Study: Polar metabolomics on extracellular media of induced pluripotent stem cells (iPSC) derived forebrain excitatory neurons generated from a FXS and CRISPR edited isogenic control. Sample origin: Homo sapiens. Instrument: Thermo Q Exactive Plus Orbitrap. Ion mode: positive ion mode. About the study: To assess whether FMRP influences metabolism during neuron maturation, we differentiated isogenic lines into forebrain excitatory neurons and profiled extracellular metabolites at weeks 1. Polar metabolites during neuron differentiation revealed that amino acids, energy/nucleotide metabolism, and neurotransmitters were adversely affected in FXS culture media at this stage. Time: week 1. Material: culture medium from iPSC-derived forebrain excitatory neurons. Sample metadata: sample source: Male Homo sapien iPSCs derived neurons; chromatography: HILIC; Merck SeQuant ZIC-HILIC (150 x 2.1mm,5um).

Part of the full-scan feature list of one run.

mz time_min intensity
114.128 8.34 4.0e4
130.045 8.37 3.6e5
147.070 8.37 3.4e5
110.060 8.37 3.3e5
146.092 8.37 1.9e5
250.093 8.37 1.3e5
226.050 8.37 1.2e5
181.097 8.37 7.5e4
225.087 8.37 7.4e4
167.118 8.37 7.2e4
130.003 8.37 5.9e4
197.128 8.37 5.2e4
173.129 8.37 4.8e4
148.060 8.39 8.3e4
255.018 8.39 7.2e4
163.133 8.39 4.3e4
140.107 8.39 4.2e4
368.091 8.39 3.6e4
290.084 8.41 4.1e5
81.045 8.41 3.3e5
147.086 8.41 1.4e5
118.091 8.41 1.2e5
166.097 8.41 1.2e5
369.061 8.41 1.1e5
155.043 8.41 8.6e4
213.123 8.41 8.4e4
187.108 8.41 5.7e4
236.081 8.41 5.3e4
209.038 8.41 4.8e4
183.149 8.41 3.8e4
253.023 8.44 1.8e5
142.134 8.44 1.5e5
211.029 8.44 1.1e5
103.087 8.44 8.1e4
220.082 8.44 6.7e4
156.102 8.44 6.2e4
170.092 8.44 5.1e4
284.197 8.44 4.3e4
209.033 8.46 2.5e5
731.164 8.46 2.5e5
87.056 8.46 1.7e5
312.066 8.46 9.8e4
110.077 8.46 8.6e4
360.150 8.46 6.9e4
116.034 8.46 5.3e4
239.113 8.46 4.8e4
127.039 8.46 4.0e4
143.118 8.46 3.7e4
218.102 8.46 3.6e4
177.025 8.49 2.1e5
214.082 8.49 1.7e5
153.066 8.49 1.0e5
238.092 8.49 8.6e4
167.081 8.49 5.7e4
164.082 8.49 4.5e4
240.142 8.49 4.4e4
193.108 8.49 3.9e4
381.079 8.51 1.4e5
145.050 8.51 4.8e4
218.039 8.51 4.1e4
201.123 8.51 3.9e4
128.954 8.53 1.7e5
156.058 8.53 9.0e4
251.989 8.53 6.4e4
313.176 8.53 6.3e4
416.373 8.53 5.7e4
110.081 8.53 3.6e4
150.027 8.53 3.3e4
120.045 8.56 6.2e4
114.128 8.56 5.1e4
267.097 8.56 4.3e4
103.055 8.56 4.2e4
155.082 8.58 7.2e4
161.095 8.58 6.0e4
428.275 8.58 5.7e4
184.060 8.58 4.5e4
200.041 8.61 2.3e5
126.066 8.61 1.5e5
108.056 8.61 6.3e4
154.053 8.61 4.7e4
283.089 8.61 4.4e4
172.169 8.61 3.3e4
150.091 8.61 3.1e4
182.085 8.63 2.1e5
220.040 8.63 1.3e5
180.033 8.63 6.9e4
233.124 8.63 4.9e4
141.139 8.63 4.0e4
237.196 8.66 7.3e4
102.055 8.68 3.0e5
203.223 8.68 1.5e5
87.045 8.68 1.5e5
156.097 8.68 1.4e5
600.135 8.68 1.0e5
139.050 8.68 8.2e4
199.986 8.68 6.7e4
112.112 8.68 5.3e4
305.070 8.68 4.9e4
118.099 8.68 4.3e4
503.076 8.68 3.9e4
317.039 8.70 2.0e5
290.066 8.70 1.9e5
219.029 8.70 6.1e4
411.128 8.70 5.9e4
167.093 8.70 4.5e4
257.041 8.70 4.5e4
516.072 8.70 4.4e4
203.114 8.70 3.7e4
104.037 8.70 3.6e4
267.050 8.70 3.6e4
367.164 8.73 3.0e5
255.044 8.73 2.5e5
111.069 8.73 2.3e5
115.088 8.73 1.6e5
249.039 8.73 1.6e5
361.101 8.73 1.5e5
82.053 8.73 1.5e5
461.138 8.73 1.1e5
203.051 8.73 1.0e5
214.067 8.73 8.9e4
148.060 8.73 8.8e4
230.045 8.73 8.1e4
319.034 8.73 7.3e4
360.086 8.73 7.2e4
244.078 8.73 6.0e4
118.092 8.73 5.6e4
214.012 8.73 5.2e4
287.028 8.73 5.1e4
267.012 8.73 4.8e4
288.192 8.73 4.5e4
274.088 8.73 4.3e4
423.183 8.73 3.3e4
233.062 8.75 2.7e5
271.021 8.75 2.7e5
277.038 8.75 2.0e5
198.088 8.75 1.5e5
263.146 8.75 1.3e5
138.066 8.75 1.3e5
382.068 8.75 1.2e5
339.021 8.75 1.1e5
260.055 8.75 1.0e5
338.104 8.75 1.0e5
127.050 8.75 8.2e4
152.082 8.75 7.8e4
169.046 8.75 6.4e4
265.154 8.75 6.1e4
133.076 8.75 5.5e4
404.063 8.75 5.2e4
288.994 8.75 5.2e4
121.084 8.75 5.0e4
239.149 8.75 4.4e4
134.118 8.75 3.9e4
165.139 8.75 3.8e4
115.095 8.75 3.4e4
466.046 8.75 3.3e4
175.098 8.75 3.3e4
153.077 8.78 4.2e5
156.071 8.78 3.9e5
156.085 8.78 3.1e5
156.087 8.78 1.4e5
118.082 8.78 1.3e5
398.045 8.78 1.0e5
170.081 8.78 7.9e4
600.283 8.78 6.5e4
113.091 8.78 6.0e4
110.057 8.78 5.6e4
339.107 8.78 4.5e4
340.111 8.78 3.9e4
376.051 8.78 3.9e4
656.253 8.78 3.8e4
601.135 8.78 3.7e4
131.082 8.78 3.7e4
185.092 8.78 3.4e4
227.102 8.78 3.3e4
135.067 8.80 1.6e5
88.058 8.80 1.2e5
84.064 8.80 8.8e4
156.061 8.80 7.7e4
118.061 8.80 6.3e4
185.023 8.80 5.0e4
427.154 8.80 2.8e4
76.040 8.82 1.4e5
358.113 8.82 1.0e5
180.062 8.82 8.8e4
120.081 8.85 4.2e5
203.184 8.85 3.9e4
112.051 8.87 5.3e4
170.117 8.87 4.7e4
321.048 8.87 3.7e4
147.092 8.87 3.1e4
143.154 8.87 2.9e4
179.154 8.90 2.1e5
146.165 8.90 9.8e4
115.050 8.90 4.4e4
157.028 8.90 4.3e4
171.077 8.90 4.0e4
162.076 8.92 1.6e5
159.076 8.92 8.4e4
180.077 8.92 5.2e4
124.076 8.92 4.9e4
